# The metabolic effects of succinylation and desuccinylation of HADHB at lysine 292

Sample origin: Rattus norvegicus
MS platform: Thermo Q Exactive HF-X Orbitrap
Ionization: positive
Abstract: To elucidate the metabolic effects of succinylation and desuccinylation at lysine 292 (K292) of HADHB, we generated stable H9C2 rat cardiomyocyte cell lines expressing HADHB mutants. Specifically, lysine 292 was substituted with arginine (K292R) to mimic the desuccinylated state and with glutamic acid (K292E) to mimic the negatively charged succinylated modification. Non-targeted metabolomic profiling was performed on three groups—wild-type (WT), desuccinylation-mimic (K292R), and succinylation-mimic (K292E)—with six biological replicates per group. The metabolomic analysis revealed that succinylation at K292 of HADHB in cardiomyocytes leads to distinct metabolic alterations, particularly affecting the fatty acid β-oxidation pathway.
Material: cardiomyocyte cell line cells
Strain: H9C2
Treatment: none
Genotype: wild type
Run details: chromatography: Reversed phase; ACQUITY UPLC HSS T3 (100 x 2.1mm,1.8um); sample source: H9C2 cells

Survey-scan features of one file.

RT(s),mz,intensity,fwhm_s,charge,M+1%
6,83.0609,6.3e7,5,-,-
15,84.0449,1.2e7,11,-,-
21,84.0812,1.2e7,10,-,-
21,84.0448,1.1e7,5,-,-
33,83.0610,7.4e7,31,-,-
33,84.0448,1.1e7,6,-,-
36,89.1080,2.8e7,7,1,4
36,112.1126,5.4e7,7,1,8
36,84.0812,2.8e7,7,1,5
36,200.7655,1.2e7,4,3,25
37,129.1387,7.1e7,8,1,8
37,205.4383,1.1e7,4,3,32
39,168.1467,1.8e7,6,-,-
39,268.9976,1.3e9,4,1,7
39,186.9959,8.6e8,4,1,4
39,351.0008,4.5e8,4,1,9
39,433.0031,4.4e8,4,1,11
39,515.0079,3.9e8,4,1,13
39,597.0138,2.3e8,4,1,15
39,679.0120,1.8e8,4,1,19
39,761.0185,1.2e8,4,1,21
39,843.0173,8.9e7,3,1,22
39,284.9733,6.2e7,4,1,6
39,202.9698,3.4e7,4,-,-
39,638.0131,3.4e7,3,-,-
39,366.9755,3.4e7,3,-,-
39,448.9803,3.0e7,3,-,-
39,530.9841,2.6e7,3,-,-
39,720.0138,2.6e7,3,2,52
39,802.0240,2.3e7,3,-,-
39,96.0424,1.9e7,7,-,-
39,612.9871,1.8e7,4,-,-
39,556.0102,1.7e7,2,-,-
39,679.5157,1.4e7,3,-,-
39,694.9870,1.3e7,2,-,-
39,217.0477,1.0e7,7,1,17
39,926.0292,9.9e6,3,-,-
39,802.5229,9.9e6,3,-,-
40,104.9928,8.9e8,4,1,2
40,120.9662,1.2e7,4,-,-
41,146.1655,3.0e8,6,1,8
41,246.9332,1.3e8,2,-,-
41,328.9371,1.0e8,4,-,-
41,350.9189,5.7e7,4,-,-
42,142.9482,4.4e8,3,-,-
42,164.9300,4.2e8,3,-,-
42,203.2232,5.6e7,3,-,-
42,304.8905,2.7e7,2,-,-
42,180.9039,2.4e7,3,-,-
42,183.9750,1.4e7,2,-,-
42,158.9220,1.3e7,3,-,-
42,222.8889,7.0e7,2,-,-
42,280.8465,6.5e7,3,-,-
42,244.9538,4.6e7,3,-,-
42,282.8454,4.3e7,3,-,-
42,258.8649,4.0e7,3,-,-
42,338.8049,3.5e7,13,-,-
42,260.8630,2.6e7,7,-,-
42,224.8853,2.2e7,2,-,-
42,200.9063,1.9e7,2,-,-
42,302.9115,1.3e7,2,-,-
42,302.8293,1.2e7,2,-,-
43,206.0549,2.4e7,9,-,-
43,514.6792,1.7e7,4,-,-
43,516.6754,1.4e7,12,-,-
43,376.7776,1.2e7,7,-,-
44,690.5520,1.0e7,6,-,-
45,98.9194,3.2e7,13,-,-
45,212.8395,2.2e7,7,-,-
45,390.7085,2.0e7,5,-,-
45,608.5638,1.8e7,5,-,-
45,112.8959,1.5e7,10,-,-
45,604.5694,1.5e7,4,-,-
45,782.4402,1.3e7,5,-,-
45,566.5819,1.2e7,5,-,-
45,80.9486,4.1e8,10,-,-
45,82.9455,1.6e8,13,-,-
45,256.8207,1.5e8,7,-,-
45,254.8233,1.2e8,7,-,-
45,138.9068,1.1e8,13,-,-
45,196.8654,1.1e8,7,-,-
45,198.8627,1.1e8,8,-,-
45,314.7800,9.6e7,6,-,-
45,96.9224,8.7e7,13,-,-
45,140.9035,8.1e7,13,-,-
45,258.8174,7.9e7,7,-,-
45,372.7368,6.8e7,6,-,-
45,261.0872,6.4e7,4,1,8
45,316.7770,6.2e7,7,-,-
45,312.7812,6.1e7,6,-,-
45,374.7341,5.4e7,7,-,-
45,432.6939,5.2e7,6,-,-
45,430.6960,5.2e7,6,-,-
45,490.6514,3.7e7,6,-,-
45,272.7955,3.7e7,6,-,-
45,200.8586,3.7e7,7,-,-
45,370.7401,3.7e7,6,-,-
45,488.6565,3.3e7,6,-,-
45,270.7970,3.0e7,6,-,-
45,330.7535,2.9e7,6,-,-
45,548.6121,2.8e7,6,-,-
45,434.6913,2.6e7,6,-,-
45,283.0699,2.5e7,5,1,10
45,606.5700,2.4e7,5,-,-
45,388.7128,2.4e7,5,-,-
45,428.6977,2.3e7,6,-,-
45,492.6489,2.2e7,6,-,-
45,214.8365,2.2e7,7,-,-
45,546.6157,2.2e7,6,-,-
45,274.7919,2.2e7,6,-,-
45,318.7743,2.1e7,7,-,-
45,550.6101,2.1e7,5,-,-
45,446.6717,2.1e7,5,-,-
45,448.6696,2.0e7,5,-,-
45,332.7514,1.7e7,5,-,-
45,506.6249,1.6e7,5,-,-
45,504.6290,1.6e7,5,-,-
45,260.8152,1.6e7,7,-,-
45,328.7565,1.5e7,7,-,-
45,486.6562,1.4e7,5,-,-
45,564.5830,1.4e7,5,-,-
45,622.5443,1.3e7,4,-,-
45,664.5262,1.3e7,5,-,-
45,386.7142,1.2e7,5,-,-
45,666.5257,1.2e7,5,-,-
45,780.4469,1.1e7,4,-,-
45,624.5364,1.1e7,5,-,-
45,450.6658,1.1e7,5,-,-
45,154.8805,1.0e7,13,-,-
46,104.1075,5.7e8,4,1,5
46,376.7317,2.4e7,7,-,-
46,142.9005,1.3e7,7,-,-
46,192.0239,1.2e7,7,-,-
46,632.5963,1.2e7,13,-,-
46,508.6262,1.1e7,5,-,-
47,132.0771,1.1e8,4,1,5
47,154.0586,4.2e7,4,-,-
47,137.0711,3.9e7,3,-,-
47,116.0711,3.2e7,4,-,-
47,138.0523,2.0e7,4,-,-
47,406.1317,1.8e7,4,1,13
48,136.0619,2.5e7,2,-,-
48,160.0343,1.0e7,6,-,-
48,118.0865,1.9e7,4,-,-
48,340.8222,1.8e7,11,-,-
48,512.6999,1.4e7,11,-,-
48,162.0504,1.1e7,4,-,-
48,123.9719,1.0e7,13,-,-
49,336.8254,2.9e7,11,-,-
49,396.7843,2.8e7,11,-,-
49,394.7860,2.2e7,11,-,-
49,282.8631,1.9e7,11,-,-
49,294.8416,1.3e7,11,-,-
49,296.8388,1.0e7,11,-,-
50,104.9928,3.7e8,6,1,2
50,220.9089,1.2e8,11,1,3
50,244.9538,1.2e8,6,-,-
50,186.9959,1.1e8,5,1,5
50,162.9511,6.6e7,11,-,-
50,280.8643,5.7e7,11,-,-
50,278.8687,5.7e7,11,-,-
50,268.9978,4.4e7,4,1,7
50,338.8249,3.7e7,11,-,-
50,135.0029,3.6e7,5,-,-
50,246.9517,3.4e7,6,-,-
50,302.9120,3.0e7,7,-,-
50,164.9474,2.3e7,11,-,-
50,236.8843,2.0e7,11,-,-
50,360.8723,2.0e7,7,-,-
50,146.0186,2.0e7,6,-,-
50,420.8300,2.0e7,11,-,-
50,304.9103,2.0e7,6,-,-
50,418.8283,1.9e7,6,-,-
50,398.7807,1.7e7,10,-,-
50,478.7875,1.7e7,7,-,-
50,260.9287,1.3e7,5,-,-
50,238.8812,1.3e7,11,-,-
50,536.7477,1.3e7,10,-,-
50,326.9574,1.3e7,4,-,-
50,224.9031,1.3e7,11,-,-
50,476.7887,1.2e7,6,-,-
50,480.7841,1.1e7,7,-,-
50,384.9165,1.0e7,5,-,-
51,454.7448,2.1e7,8,-,-
51,362.8686,1.7e7,7,-,-
51,452.7421,1.2e7,11,-,-
51,594.7054,1.0e7,7,-,-
51,105.0425,4.5e7,12,1,4
52,454.7395,1.9e7,9,-,-
52,514.6997,1.4e7,9,-,-
52,570.6597,1.0e7,8,-,-
53,80.9486,3.1e8,4,-,-
53,121.9744,2.4e7,14,-,-
53,572.6564,1.2e7,8,-,-
54,158.1655,1.6e7,6,-,-
57,227.1260,1.8e7,13,1,13
57,442.8755,1.2e7,3,-,-
57,444.8747,1.1e7,3,-,-
57,186.9959,1.7e8,2,1,5
57,268.9978,1.4e8,2,-,-
